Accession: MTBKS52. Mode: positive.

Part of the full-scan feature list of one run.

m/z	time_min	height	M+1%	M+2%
217.103	16.21	1.3e1	-	-
619.580	16.22	2.9e1	-	-
565.551	16.22	2.1e1	-	-
675.663	16.22	1.9e1	-	-
927.247	16.22	1.4e1	-	-
495.434	16.22	1.3e1	-	-
102.074	16.22	8.1e0	-	-
282.230	16.22	6.1e0	-	-
113.020	16.23	1.6e1	-	-
546.505	16.23	1.6e1	-	-
110.018	16.23	8.1e0	-	-
574.523	16.24	2.2e1	-	-
693.626	16.24	1.5e1	-	-
528.552	16.24	1.1e1	-	-
493.445	16.24	1.0e1	-	-
250.191	16.24	1.0e1	-	-
629.561	16.24	9.5e0	-	-
736.678	16.24	9.1e0	-	-
631.190	16.24	3.3e1	-	-
642.586	16.24	2.6e1	-	-
534.502	16.24	2.4e1	-	-
537.515	16.24	2.3e1	-	-
105.956	16.24	1.3e1	-	-
732.709	16.24	9.1e0	-	-
438.388	16.24	8.1e0	-	-
604.579	16.25	3.2e1	-	-
636.639	16.25	3.1e1	-	-
548.520	16.25	2.8e1	-	-
649.135	16.25	1.6e1	-	-
284.910	16.25	1.2e1	-	-
635.617	16.26	3.0e1	-	-
638.651	16.26	2.9e1	-	-
143.959	16.26	2.6e1	-	-
685.634	16.26	2.0e1	-	-
640.618	16.26	2.0e1	-	-
569.600	16.26	1.3e1	-	-
554.565	16.27	3.5e1	-	-
139.994	16.27	3.4e1	-	-
273.171	16.27	2.5e1	-	-
521.488	16.27	1.8e1	-	-
696.653	16.27	1.6e1	-	-
245.886	16.27	1.5e1	-	-
136.019	16.27	1.3e1	-	-
453.786	16.27	1.2e1	-	-
663.654	16.28	2.0e1	-	-
567.568	16.28	1.8e1	-	-
243.889	16.29	2.9e1	-	-
688.669	16.29	2.0e1	-	-
618.589	16.30	3.4e1	-	-
664.667	16.30	2.9e1	-	-
666.686	16.30	2.3e1	-	-
544.486	16.30	1.2e1	-	-
171.151	16.30	1.1e1	-	-
259.145	16.30	1.0e1	-	-
105.961	16.30	8.1e0	-	-
142.989	16.30	1.5e1	-	-
522.499	16.31	2.0e1	-	-
102.126	16.31	1.9e1	-	-
579.575	16.32	2.8e1	-	-
553.557	16.32	1.9e1	-	-
468.455	16.32	1.0e1	-	-
602.561	16.33	2.7e1	-	-
730.683	16.33	1.8e1	-	-
586.542	16.33	1.6e1	-	-
675.663	16.33	1.5e1	-	-
545.485	16.33	8.1e0	-	-
103.961	16.34	3.1e1	-	-
581.580	16.34	2.8e1	-	-
223.990	16.34	1.4e1	-	-
157.082	16.34	1.1e1	-	-
662.657	16.35	3.3e1	-	-
638.659	16.35	2.8e1	-	-
651.649	16.35	1.9e1	-	-
699.641	16.35	1.6e1	-	-
511.493	16.35	1.6e1	-	-
584.594	16.35	1.5e1	-	-
517.432	16.35	7.1e0	-	-
660.633	16.35	3.0e1	-	-
536.514	16.35	2.5e1	-	-
549.524	16.35	1.9e1	-	-
583.578	16.35	1.8e1	-	-
124.085	16.35	1.0e1	-	-
605.587	16.36	2.9e1	-	-
561.516	16.36	2.0e1	-	-
673.635	16.36	2.0e1	-	-
510.500	16.36	1.9e1	-	-
520.490	16.36	1.8e1	-	-
102.088	16.36	1.3e1	-	-
533.484	16.36	1.2e1	-	-
113.022	16.36	1.1e1	-	-
236.166	16.36	6.1e0	-	-
591.561	16.37	3.5e1	-	-
568.583	16.37	3.4e1	-	-
690.669	16.37	2.0e1	-	-
694.694	16.37	1.7e1	-	-
509.472	16.37	1.7e1	-	-
618.604	16.38	2.8e1	-	-
663.661	16.38	2.0e1	-	-
546.514	16.38	1.9e1	-	-
149.025	16.38	1.7e1	-	-
145.960	16.38	1.4e1	-	-
129.991	16.39	1.0e1	-	-
512.528	16.40	2.1e1	-	-
641.598	16.40	1.6e1	-	-
282.225	16.40	5.1e0	-	-
143.960	16.41	3.0e1	-	-
619.572	16.41	2.7e1	-	-
716.692	16.41	1.3e1	-	-
523.481	16.41	1.3e1	-	-
449.371	16.41	6.1e0	-	-
612.189	16.41	3.4e1	-	-
182.195	16.41	2.0e1	-	-
563.537	16.41	1.9e1	-	-
182.965	16.41	1.5e1	-	-
136.022	16.41	1.4e1	-	-
626.198	16.41	8.1e0	-	-
576.539	16.42	3.1e1	-	-
596.599	16.42	2.5e1	-	-
140.995	16.42	2.1e1	-	-
671.625	16.42	2.0e1	-	-
142.098	16.42	1.2e1	-	-
678.663	16.43	3.0e1	-	-
102.130	16.43	2.9e1	-	-
215.129	16.43	2.1e1	-	-
631.588	16.43	2.0e1	-	-
655.579	16.43	1.5e1	-	-
585.524	16.43	1.4e1	-	-
124.086	16.43	8.1e0	-	-
610.625	16.44	3.5e1	-	-
607.592	16.44	3.1e1	-	-
605.576	16.44	2.6e1	-	-
524.516	16.44	2.3e1	-	-
147.935	16.44	7.1e0	-	-
562.524	16.45	3.2e1	-	-
139.989	16.45	2.7e1	-	-
556.564	16.45	2.3e1	-	-
689.662	16.45	1.8e1	-	-
600.560	16.45	1.7e1	-	-
624.204	16.45	1.7e1	-	-
570.583	16.45	1.6e1	-	-
496.480	16.45	1.5e1	-	-
506.462	16.45	1.3e1	-	-
507.470	16.45	1.1e1	-	-
138.977	16.45	5.1e0	-	-
540.551	16.46	2.6e1	-	-
672.636	16.46	2.4e1	-	-
537.514	16.46	1.6e1	-	-
725.713	16.46	9.1e0	-	-
673.652	16.46	1.7e1	-	-
215.133	16.46	1.1e1	-	-
466.431	16.46	6.1e0	-	-
553.535	16.47	2.5e1	-	-
567.557	16.47	1.9e1	-	-
597.596	16.47	1.4e1	-	-
927.249	16.47	1.2e1	-	-
690.669	16.48	3.5e1	-	-
624.198	16.48	2.1e1	-	-
731.671	16.48	1.0e1	-	-
554.567	16.49	2.5e1	-	-
549.502	16.49	1.9e1	-	-
684.643	16.49	1.5e1	-	-
481.447	16.49	7.1e0	-	-
644.601	16.50	3.1e1	-	-
628.572	16.50	2.2e1	-	-
111.517	16.50	1.6e1	-	-
124.090	16.50	1.0e1	-	-
696.671	16.51	2.1e1	-	-
659.622	16.51	2.0e1	-	-
694.706	16.51	1.8e1	-	-
102.089	16.51	1.6e1	-	-
512.528	16.51	1.3e1	-	-
539.548	16.51	1.3e1	-	-
813.687	16.51	1.1e1	-	-
111.522	16.51	1.0e1	-	-
550.536	16.52	3.1e1	-	-
611.631	16.52	1.3e1	-	-
697.637	16.52	1.2e1	-	-
766.674	16.52	6.1e0	-	-
579.564	16.52	2.7e1	-	-
663.641	16.52	2.0e1	-	-
608.593	16.53	3.1e1	-	-
623.634	16.53	2.6e1	-	-
560.518	16.53	1.8e1	-	-
520.477	16.53	1.5e1	-	-
229.140	16.53	1.1e1	-	-
732.716	16.53	1.0e1	-	-
715.203	16.53	7.1e0	-	-
468.457	16.53	5.5e0	-	-
590.566	16.54	3.2e1	-	-
591.554	16.54	2.4e1	-	-
613.539	16.54	1.7e1	-	-
663.497	16.54	1.4e1	-	-
573.516	16.54	1.3e1	-	-
589.534	16.55	2.1e1	-	-
712.638	16.55	1.7e1	-	-
634.618	16.56	3.4e1	-	-
606.582	16.56	3.4e1	-	-
638.656	16.56	2.7e1	-	-
619.589	16.56	2.5e1	-	-
692.662	16.56	2.3e1	-	-
665.666	16.56	1.6e1	-	-
561.504	16.57	1.9e1	-	-
149.936	16.57	1.2e1	-	-
124.086	16.57	1.0e1	-	-
773.725	16.57	9.1e0	-	-
505.444	16.57	8.1e0	-	-
564.548	16.57	3.4e1	-	-
660.633	16.57	3.2e1	-	-
662.649	16.57	3.1e1	-	-
391.284	16.57	2.1e1	-	-
129.992	16.57	1.2e1	-	-
158.965	16.57	1.1e1	-	-
145.983	16.57	6.0e0	-	-
719.726	16.57	5.8e0	-	-
354.278	16.57	4.1e0	-	-
622.627	16.58	3.5e1	-	-
182.197	16.58	3.0e1	-	-
569.599	16.58	1.5e1	-	-
655.594	16.58	1.3e1	-	-
140.993	16.58	1.1e1	-	-
597.510	16.58	1.0e1	-	-
142.103	16.58	9.1e0	-	-
142.994	16.58	8.9e0	-	-
720.626	16.58	8.1e0	-	-
637.636	16.59	2.7e1	-	-
143.963	16.59	2.0e1	-	-
547.505	16.59	1.5e1	-	-
626.676	16.59	1.4e1	-	-
149.932	16.59	7.1e0	-	-
523.470	16.60	1.8e1	-	-
709.657	16.60	1.1e1	-	-
596.607	16.61	2.8e1	-	-
539.523	16.61	1.6e1	-	-
758.215	16.61	6.1e0	-	-
606.606	16.62	3.6e1	-	-
406.326	16.62	3.0e1	-	-
562.522	16.62	2.0e1	-	-
588.560	16.62	1.7e1	-	-
526.441	16.62	1.2e1	-	-
185.115	16.62	1.2e1	-	-
759.686	16.62	1.1e1	-	-
141.960	16.62	6.1e0	-	-
550.525	16.63	3.1e1	-	-
661.638	16.63	2.4e1	-	-
522.499	16.63	1.5e1	-	-
170.106	16.63	1.1e1	-	-
606.594	16.63	3.3e1	-	-
217.107	16.63	2.2e1	-	-
184.990	16.63	1.9e1	-	-
620.615	16.64	3.3e1	-	-
618.588	16.64	3.0e1	-	-
662.660	16.64	2.5e1	-	-
553.537	16.64	1.4e1	-	-
136.023	16.64	1.3e1	-	-
619.437	16.64	1.0e1	-	-
646.634	16.65	2.7e1	-	-
623.629	16.65	2.3e1	-	-
703.661	16.65	1.4e1	-	-
182.191	16.66	3.1e1	-	-
598.622	16.66	1.6e1	-	-
593.461	16.66	1.5e1	-	-
633.593	16.67	1.9e1	-	-
555.559	16.67	1.0e1	-	-
528.546	16.67	9.1e0	-	-
604.577	16.68	3.3e1	-	-
568.576	16.68	2.2e1	-	-
243.885	16.68	1.4e1	-	-
610.608	16.68	2.6e1	-	-
624.633	16.68	2.6e1	-	-
229.143	16.68	1.8e1	-	-
619.464	16.68	1.2e1	-	-
251.184	16.68	9.1e0	-	-
745.641	16.68	8.1e0	-	-
622.617	16.69	3.7e1	-	-
602.564	16.69	2.7e1	-	-
102.093	16.69	2.0e1	-	-
437.369	16.69	1.8e1	-	-
100.511	16.69	9.1e0	-	-
650.638	16.70	2.9e1	-	-
631.583	16.70	2.2e1	-	-
105.957	16.70	1.2e1	-	-
552.543	16.71	2.8e1	-	-
595.586	16.71	2.2e1	-	-
647.618	16.72	2.4e1	-	-
609.613	16.72	2.4e1	-	-
616.562	16.72	2.1e1	-	-
645.607	16.72	1.8e1	-	-
663.480	16.72	1.7e1	-	-
573.517	16.72	1.4e1	-	-
722.679	16.72	1.2e1	-	-
566.560	16.73	3.6e1	-	-
582.601	16.73	3.3e1	-	-
673.634	16.73	2.3e1	-	-
548.514	16.73	2.2e1	-	-
663.627	16.73	2.1e1	-	-
158.971	16.73	1.1e1	-	-
338.346	16.74	3.6e1	-	-
618.597	16.74	3.4e1	-	-
182.195	16.74	3.2e1	-	-
648.633	16.74	2.8e1	-	-
646.628	16.74	2.5e1	-	-
703.547	16.74	1.3e1	-	-
526.425	16.74	1.2e1	-	-
662.649	16.74	3.3e1	-	-
521.480	16.74	2.2e1	-	-
736.692	16.74	1.3e1	-	-
493.455	16.74	1.1e1	-	-
737.728	16.74	9.1e0	-	-
173.074	16.74	5.1e0	-	-
588.543	16.75	2.2e1	-	-
520.471	16.75	1.8e1	-	-
136.021	16.75	1.1e1	-	-
697.637	16.75	1.0e1	-	-
406.329	16.76	2.7e1	-	-
553.553	16.76	2.4e1	-	-
526.536	16.76	1.8e1	-	-
711.652	16.76	1.2e1	-	-
705.724	16.76	6.3e0	-	-
581.560	16.77	2.6e1	-	-
659.612	16.77	2.4e1	-	-
661.640	16.77	1.8e1	-	-
574.545	16.77	1.6e1	-	-
560.503	16.77	1.6e1	-	-
709.641	16.77	1.1e1	-	-
171.148	16.77	9.0e0	-	-
590.567	16.78	3.0e1	-	-
644.611	16.78	2.7e1	-	-
139.993	16.78	1.2e1	-	-
580.578	16.79	3.4e1	-	-
636.630	16.79	3.4e1	-	-
635.633	16.79	2.6e1	-	-
619.592	16.79	2.4e1	-	-
487.362	16.79	1.5e1	-	-
112.017	16.79	1.0e1	-	-
601.534	16.79	2.2e1	-	-
672.640	16.79	2.1e1	-	-
645.592	16.79	1.7e1	-	-
808.724	16.79	1.4e1	-	-
147.939	16.79	1.1e1	-	-
741.698	16.79	8.5e0	-	-
760.681	16.79	7.4e0	-	-
608.607	16.80	3.7e1	-	-
538.169	16.80	2.2e1	-	-
668.644	16.80	1.6e1	-	-
483.475	16.80	8.1e0	-	-
414.274	16.81	3.7e1	-	-
564.548	16.81	3.3e1	-	-
550.530	16.81	2.7e1	-	-
588.532	16.81	1.9e1	-	-
647.632	16.81	1.8e1	-	-
710.688	16.81	1.6e1	-	-
620.599	16.82	3.6e1	-	-
607.584	16.82	3.2e1	-	-
593.567	16.82	2.7e1	-	-
650.645	16.82	2.6e1	-	-
149.029	16.82	2.3e1	-	-
706.687	16.82	1.9e1	-	-
493.451	16.82	9.1e0	-	-
331.205	16.82	8.4e0	-	-
437.377	16.82	5.1e0	-	-
146.979	16.83	3.1e1	-	-
359.260	16.83	1.3e1	-	-
770.737	16.83	6.1e0	-	-
490.424	16.83	4.1e0	-	-
582.595	16.84	3.1e1	-	-
628.571	16.84	2.1e1	-	-
667.694	16.84	1.4e1	-	-
531.374	16.84	1.1e1	-	-
339.338	16.84	1.0e1	-	-
697.608	16.84	9.2e0	-	-
158.967	16.85	1.0e1	-	-
576.543	16.85	2.7e1	-	-
598.602	16.85	1.6e1	-	-
573.516	16.85	1.6e1	-	-
538.531	16.86	3.3e1	-	-
672.632	16.86	2.3e1	-	-
129.992	16.86	1.1e1	-	-
610.610	16.87	2.9e1	-	-
554.563	16.87	2.6e1	-	-
217.106	16.87	2.1e1	-	-
229.146	16.87	1.7e1	-	-
671.610	16.87	1.6e1	-	-
171.148	16.87	1.2e1	-	-
609.601	16.88	3.0e1	-	-
644.615	16.88	2.2e1	-	-
677.678	16.88	2.1e1	-	-
615.554	16.88	2.0e1	-	-
684.641	16.88	1.7e1	-	-
265.966	16.88	1.7e1	-	-
733.695	16.88	1.5e1	-	-
754.695	16.88	1.5e1	-	-
494.455	16.88	8.1e0	-	-
644.600	16.89	2.3e1	-	-
701.664	16.89	1.7e1	-	-
157.084	16.89	1.1e1	-	-
650.643	16.90	3.2e1	-	-
586.524	16.90	1.4e1	-	-
182.196	16.90	3.2e1	-	-
648.632	16.90	3.2e1	-	-
638.631	16.90	3.0e1	-	-
